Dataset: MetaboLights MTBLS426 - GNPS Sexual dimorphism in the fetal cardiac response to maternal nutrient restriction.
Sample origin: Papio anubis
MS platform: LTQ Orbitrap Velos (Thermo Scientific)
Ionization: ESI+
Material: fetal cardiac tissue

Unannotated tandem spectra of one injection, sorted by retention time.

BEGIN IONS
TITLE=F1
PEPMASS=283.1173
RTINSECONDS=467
94.049 78
98.984 999
115.024 73
119.049 983
132.136 66
133.086 109
153.031 262
155.046 223
171.042 163
223.131 84
225.009 188
226.863 65
241.041 85
243.019 764
247.168 161
261.029 207
262.927 66
265.177 155
END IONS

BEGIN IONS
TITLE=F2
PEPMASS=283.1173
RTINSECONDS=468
119.026 69
132.903 45
146.959 65
153.011 41
155.002 60
211.071 209
223.156 194
227.142 135
241.125 55
247.206 137
251.194 59
265.211 999
266.107 62
END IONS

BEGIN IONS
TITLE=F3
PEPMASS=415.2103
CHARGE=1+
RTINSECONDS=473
105.016 111
119.023 999
126.981 68
133.057 59
277.095 91
293.247 55
295.190 249
397.332 169
END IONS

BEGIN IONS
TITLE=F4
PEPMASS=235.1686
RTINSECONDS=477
113.102 132
118.107 209
147.104 133
162.180 183
173.183 110
175.032 104
189.203 377
194.004 127
199.121 351
205.169 117
217.137 999
218.030 289
END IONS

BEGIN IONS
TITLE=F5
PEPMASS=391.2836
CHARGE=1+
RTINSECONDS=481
71.018 57
113.073 262
148.909 999
166.931 178
261.183 103
279.135 822
322.257 51
349.141 90
373.253 167
END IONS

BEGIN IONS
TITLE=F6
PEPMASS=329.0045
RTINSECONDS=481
98.984 999
116.053 182
174.992 239
176.989 119
187.075 51
227.124 49
255.112 90
297.123 199
329.005 197
END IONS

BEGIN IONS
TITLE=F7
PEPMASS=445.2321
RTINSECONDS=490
385.166 46
400.851 121
413.749 55
423.228 52
427.386 161
429.153 999
437.067 322
END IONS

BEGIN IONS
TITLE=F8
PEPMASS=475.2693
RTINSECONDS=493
136.932 193
167.183 194
177.108 226
197.163 257
237.168 134
246.767 166
339.284 145
344.394 148
363.351 145
372.299 170
373.227 158
388.312 158
405.380 223
415.358 229
416.216 386
417.071 140
419.309 342
422.299 244
429.300 336
430.320 292
433.208 139
440.329 198
449.123 248
452.034 148
457.276 999
458.346 646
466.300 134
467.112 320
END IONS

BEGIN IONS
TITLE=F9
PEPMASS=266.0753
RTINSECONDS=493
119.061 63
125.845 61
162.895 54
163.152 68
165.126 69
191.043 215
201.108 72
209.054 75
223.977 441
224.978 999
225.011 140
243.019 454
261.030 174
266.073 433
END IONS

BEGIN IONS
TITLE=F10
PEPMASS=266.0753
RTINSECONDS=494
66.995 50
124.067 41
134.981 72
136.106 86
156.110 110
177.217 68
195.192 51
197.077 106
206.045 70
207.035 45
210.167 95
219.020 44
225.041 789
225.942 115
230.206 55
243.085 999
243.994 185
248.284 514
261.065 172
END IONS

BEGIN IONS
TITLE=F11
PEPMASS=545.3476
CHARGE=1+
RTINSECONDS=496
221.148 67
277.784 125
285.722 160
314.906 121
322.926 55
340.035 89
356.434 59
416.837 122
436.799 119
437.420 124
455.464 63
458.263 58
461.443 74
473.381 67
474.135 99
481.101 999
484.967 196
492.813 74
498.373 110
502.031 77
509.193 81
515.351 119
519.930 131
527.225 211
528.452 203
529.134 62
534.027 214
537.104 978
END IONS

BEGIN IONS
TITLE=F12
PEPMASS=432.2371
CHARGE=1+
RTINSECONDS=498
267.132 114
312.689 63
321.006 46
341.333 69
344.245 46
376.292 145
378.907 44
387.282 999
406.086 46
414.202 90
415.406 887
END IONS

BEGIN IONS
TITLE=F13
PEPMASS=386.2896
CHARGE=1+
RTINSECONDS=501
85.053 237
109.098 226
123.125 138
144.088 101
145.047 115
157.026 85
165.170 358
169.071 153
183.168 727
192.912 84
207.199 478
224.965 109
249.158 122
284.114 108
303.045 83
309.296 511
310.279 124
311.334 136
323.291 323
326.010 115
327.297 999
328.306 332
341.259 171
342.089 209
345.246 238
350.406 106
368.382 904
369.270 94
END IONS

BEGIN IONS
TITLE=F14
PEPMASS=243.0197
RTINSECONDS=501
98.975 238
155.118 238
174.192 152
214.128 138
226.081 999
END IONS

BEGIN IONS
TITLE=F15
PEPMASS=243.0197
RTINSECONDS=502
125.008 86
128.059 67
137.929 90
141.008 75
154.978 237
167.101 117
169.212 145
170.975 41
177.176 51
183.147 163
198.109 47
201.036 241
207.138 459
211.097 215
215.103 136
219.219 49
224.240 148
225.080 999
226.263 404
END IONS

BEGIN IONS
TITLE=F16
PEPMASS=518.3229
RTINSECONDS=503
184.018 581
377.421 57
387.356 175
488.289 40
500.412 999
501.405 153
508.819 50
509.554 66
END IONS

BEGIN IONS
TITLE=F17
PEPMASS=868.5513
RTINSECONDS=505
202.185 51
385.425 255
467.543 356
485.455 154
487.219 43
567.617 217
585.617 140
668.608 224
683.654 87
685.713 175
693.475 44
750.740 225
768.703 999
770.763 80
806.599 54
808.707 92
815.052 51
819.784 46
824.199 84
832.900 82
850.514 77
851.663 98
859.317 107
END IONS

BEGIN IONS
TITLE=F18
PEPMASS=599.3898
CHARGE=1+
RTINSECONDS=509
158.963 113
166.076 53
184.202 83
202.120 46
216.085 999
242.136 63
298.184 634
302.224 469
385.301 577
416.238 562
424.482 59
467.438 951
538.542 60
591.079 57
END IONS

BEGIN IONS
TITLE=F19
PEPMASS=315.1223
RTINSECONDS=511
119.162 57
123.094 64
139.077 74
149.084 80
167.193 53
187.123 293
189.081 116
207.078 90
211.042 70
213.229 99
219.252 138
221.894 87
231.060 73
237.241 85
239.286 115
241.024 82
243.243 129
255.232 356
256.092 76
269.225 347
270.175 170
271.270 255
273.170 161
279.241 207
283.174 358
287.326 153
297.131 999
298.011 175
END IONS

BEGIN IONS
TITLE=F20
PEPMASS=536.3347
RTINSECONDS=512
124.052 67
133.059 55
137.121 70
149.045 233
184.073 999
221.083 66
226.932 59
242.724 61
281.050 377
299.061 561
326.962 91
338.171 49
341.015 63
344.978 100
364.071 50
408.176 62
415.035 232
438.827 56
END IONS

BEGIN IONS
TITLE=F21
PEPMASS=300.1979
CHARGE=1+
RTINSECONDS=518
123.130 42
160.134 97
206.142 49
216.107 90
223.205 45
234.297 268
240.090 54
241.076 167
258.868 346
268.195 127
283.214 999
END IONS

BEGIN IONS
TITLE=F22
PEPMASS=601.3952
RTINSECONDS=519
185.085 155
216.084 176
298.289 631
299.294 919
300.217 816
302.311 253
303.296 200
345.330 151
385.373 507
386.333 378
387.412 988
390.378 161
416.322 165
418.363 501
426.432 179
438.767 233
458.860 175
467.557 189
468.530 162
469.488 999
470.389 182
524.456 167
540.365 244
541.275 159
554.603 179
557.173 157
559.277 212
583.466 713
END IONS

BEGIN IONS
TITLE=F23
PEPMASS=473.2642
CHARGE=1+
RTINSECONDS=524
105.070 181
118.839 65
120.914 71
245.160 68
310.887 67
325.219 101
331.183 123
332.189 263
371.216 174
372.221 999
373.224 187
END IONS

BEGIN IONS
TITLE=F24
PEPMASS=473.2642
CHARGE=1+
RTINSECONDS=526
283.175 111
302.251 77
315.192 56
322.293 84
331.149 148
332.311 208
333.292 88
351.298 64
361.326 171
363.341 59
371.262 309
372.380 999
373.269 135
380.756 108
383.714 157
396.336 73
413.302 107
415.109 144
416.318 144
429.467 136
437.420 99
438.377 162
441.450 77
452.656 77
454.449 59
455.466 384
456.417 125
464.423 105
END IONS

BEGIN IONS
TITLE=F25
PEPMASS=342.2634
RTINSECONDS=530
85.023 107
116.066 69
152.157 67
186.161 73
199.028 53
282.204 125
283.253 999
296.285 130
298.084 50
302.034 49
318.260 69
318.929 128
324.307 124
325.093 87
END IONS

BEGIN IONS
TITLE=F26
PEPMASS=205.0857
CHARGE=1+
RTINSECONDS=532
99.075 50
145.051 999
147.099 56
149.178 208
159.156 78
162.074 45
164.168 362
177.186 97
188.052 86
END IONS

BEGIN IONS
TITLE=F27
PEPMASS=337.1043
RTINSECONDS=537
116.031 57
136.910 61
196.805 54
221.198 60
337.104 999
END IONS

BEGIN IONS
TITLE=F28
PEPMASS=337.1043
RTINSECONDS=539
139.030 87
179.142 135
180.954 84
187.176 49
193.136 139
197.066 79
204.958 159
208.958 153
225.145 81
249.152 176
255.207 110
259.310 57
262.217 43
275.311 110
277.133 392
278.075 44
279.287 71
281.233 138
292.905 182
295.290 208
301.298 407
309.240 117
319.145 999
319.904 176
END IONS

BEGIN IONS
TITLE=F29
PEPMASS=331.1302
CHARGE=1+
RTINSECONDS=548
139.059 341
153.081 51
175.015 266
185.180 57
199.062 109
215.193 89
219.181 70
227.227 162
228.188 93
231.126 246
232.093 44
233.115 58
241.102 44
253.043 181
255.116 164
268.106 49
271.129 83
275.115 999
277.228 156
295.288 203
299.279 49
313.212 577
END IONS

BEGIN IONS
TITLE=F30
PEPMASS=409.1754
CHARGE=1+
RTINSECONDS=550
108.924 52
136.996 90
165.044 84
168.975 127
225.153 115
251.005 47
266.065 88
280.102 72
291.351 53
293.232 81
319.229 84
321.676 82
323.992 62
331.168 131
335.310 99
349.027 42
350.032 64
351.094 64
352.934 57
365.015 129
367.132 75
373.259 252
374.399 80
377.094 71
378.119 59
387.276 95
391.279 999
392.339 615
END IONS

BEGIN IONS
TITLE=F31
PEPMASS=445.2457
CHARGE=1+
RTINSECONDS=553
241.160 46
271.303 92
341.159 86
385.179 80
400.994 48
409.306 41
427.261 133
428.383 70
429.180 999
436.894 118
END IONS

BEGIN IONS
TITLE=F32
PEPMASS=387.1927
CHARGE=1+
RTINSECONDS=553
175.015 121
176.019 48
232.081 55
275.068 52
276.071 55
331.130 273
332.133 999
END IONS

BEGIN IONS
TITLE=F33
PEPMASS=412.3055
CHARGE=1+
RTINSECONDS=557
121.086 94
135.032 127
144.078 89
145.023 258
191.195 612
213.166 74
215.192 156
227.116 124
233.193 77
237.287 111
242.104 131
251.299 73
278.944 97
284.315 171
310.746 110
323.282 68
335.364 98
352.289 87
353.213 244
354.357 71
367.401 90
377.366 108
380.788 145
394.372 366
395.452 999
396.132 69
403.904 186
405.044 130
END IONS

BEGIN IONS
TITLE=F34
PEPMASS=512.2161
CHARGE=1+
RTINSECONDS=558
123.088 52
133.096 49
205.156 71
210.153 115
217.167 118
251.227 47
280.285 43
294.155 42
332.101 64
342.245 49
346.226 49
368.167 44
422.322 56
428.652 81
437.921 100
452.409 276
454.292 153
462.979 133
467.896 64
470.184 101
482.168 69
486.171 225
494.516 602
495.367 999
498.255 51
502.863 62
503.589 150
END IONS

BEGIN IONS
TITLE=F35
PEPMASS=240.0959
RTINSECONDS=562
98.975 33
125.015 16
127.012 96
154.023 13
165.028 12
177.047 19
179.025 18
179.062 11
181.059 128
181.170 22
191.044 18
195.057 82
205.041 43
209.054 283
221.092 21
222.085 262
223.051 41
240.095 999
END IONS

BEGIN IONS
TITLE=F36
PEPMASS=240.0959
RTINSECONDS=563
154.033 63
195.050 135
196.000 43
198.796 41
205.194 58
209.168 130
222.044 999
223.108 373
END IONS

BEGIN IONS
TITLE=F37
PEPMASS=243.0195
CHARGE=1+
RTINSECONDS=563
98.975 999
119.032 571
END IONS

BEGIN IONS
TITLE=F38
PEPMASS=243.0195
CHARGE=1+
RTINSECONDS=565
155.088 47
156.149 247
159.081 48
173.183 54
175.194 102
183.001 112
193.047 40
197.136 290
197.963 215
199.212 487
201.021 609
208.990 168
215.233 94
217.078 97
220.137 74
225.109 999
226.282 48
END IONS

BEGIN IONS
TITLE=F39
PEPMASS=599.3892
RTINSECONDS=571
158.975 47
166.097 42
184.093 611
216.076 561
298.188 999
302.169 220
385.375 215
459.399 63
467.413 243
499.361 659
537.260 68
END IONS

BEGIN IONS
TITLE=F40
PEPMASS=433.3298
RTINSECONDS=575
269.309 42
320.978 74
322.898 66
340.815 45
379.351 282
387.420 126
388.345 439
397.397 999
415.374 932
416.419 139
END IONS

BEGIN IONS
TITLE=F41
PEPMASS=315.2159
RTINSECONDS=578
83.108 196
155.090 82
168.185 56
183.194 294
185.094 105
187.088 999
188.232 179
193.213 192
199.101 76
201.184 55
214.152 47
227.182 108
241.103 50
243.967 63
254.284 51
255.137 370
257.186 50
271.991 47
273.213 389
279.109 96
281.040 49
281.884 169
283.299 173
285.098 61
288.305 98
297.220 454
298.300 466
301.211 49
END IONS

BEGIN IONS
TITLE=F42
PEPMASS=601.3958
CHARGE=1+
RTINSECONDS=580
101.059 14
123.116 35
136.856 11
166.160 23
184.169 231
185.173 145
186.176 47
216.123 209
217.126 132
218.128 65
286.187 13
298.201 80
299.204 113
300.207 71
302.194 21
303.199 32
304.201 20
385.266 27
386.272 49
387.274 59
397.874 15
447.443 12
461.272 12
469.354 19
499.306 16
500.302 42
501.305 121
601.395 999
END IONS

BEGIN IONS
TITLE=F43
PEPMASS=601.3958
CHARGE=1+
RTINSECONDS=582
184.163 923
185.170 430
186.123 128
216.053 478
217.099 420
218.124 285
298.236 797
299.201 999
300.234 704
302.200 271
303.222 227
304.225 224
378.166 237
386.415 236
387.324 249
461.549 175
468.703 265
469.510 362
499.606 199
500.564 268
501.403 871
528.705 189
543.241 181
549.184 184
552.428 120
579.018 231
583.343 433
584.460 264
END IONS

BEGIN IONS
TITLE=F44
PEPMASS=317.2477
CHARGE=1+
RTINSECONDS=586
159.938 50
173.970 53
209.182 55
234.960 76
257.977 90
258.959 397
259.314 52
275.986 225
276.970 999
317.245 336
END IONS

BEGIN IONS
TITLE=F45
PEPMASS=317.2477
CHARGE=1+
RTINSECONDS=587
118.965 137
161.145 65
184.174 57
187.165 99
205.130 42
217.260 125
229.203 229
231.160 86
257.079 231
259.015 41
274.279 192
276.213 89
281.308 44
289.273 118
295.731 150
299.218 999
300.205 211
END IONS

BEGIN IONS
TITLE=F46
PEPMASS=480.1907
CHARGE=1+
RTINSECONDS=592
419.408 178
462.288 164
463.287 999
END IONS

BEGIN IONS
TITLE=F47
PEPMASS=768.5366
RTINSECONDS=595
184.121 64
302.231 91
385.337 443
467.496 999
468.497 79
585.488 671
587.224 57
589.331 62
610.318 47
627.636 274
660.684 40
670.730 60
709.327 70
714.844 51
742.264 46
750.571 135
END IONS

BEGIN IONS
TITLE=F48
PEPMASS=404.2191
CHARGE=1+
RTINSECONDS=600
188.167 91
195.004 121
203.050 81
270.174 67
283.232 210
288.209 76
302.357 70
309.097 75
311.711 999
312.323 364
325.269 80
327.395 76
329.194 88
343.685 178
344.317 247
348.341 102
359.282 145
360.024 83
361.148 212
363.981 174
369.099 111
377.149 100
380.096 58
381.662 225
386.376 721
387.299 405
391.124 138
396.039 294
END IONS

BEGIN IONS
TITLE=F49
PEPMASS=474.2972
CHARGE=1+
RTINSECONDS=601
179.208 208
209.250 243
228.104 101
261.253 163
262.229 95
267.056 120
290.252 82
325.285 245
330.168 158
344.375 217
351.423 171
352.992 327
364.282 252
369.249 92
387.269 999
397.094 87
401.208 98
414.146 414
415.409 459
418.389 327
429.175 648
433.106 360
436.371 187
439.435 328
442.487 129
456.436 498
457.364 379
466.093 559
END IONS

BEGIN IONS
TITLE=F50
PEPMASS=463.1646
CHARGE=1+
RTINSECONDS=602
325.270 82
348.945 43
377.911 561
383.422 43
403.200 126
407.155 999
421.973 49
432.838 49
440.226 59
441.199 58
444.683 99
445.420 262
446.316 220
454.788 214
END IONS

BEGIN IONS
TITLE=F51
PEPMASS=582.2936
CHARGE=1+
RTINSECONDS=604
169.037 86
237.106 228
300.265 114
323.268 82
355.346 134
372.429 62
386.272 173
410.206 110
453.425 111
464.062 113
489.210 646
490.060 389
494.230 82
495.282 999
508.620 102
519.315 85
522.347 269
524.532 75
531.726 253
533.043 264
551.397 86
556.289 125
558.992 179
560.049 139
564.472 572
565.350 330
571.219 86
573.372 432
END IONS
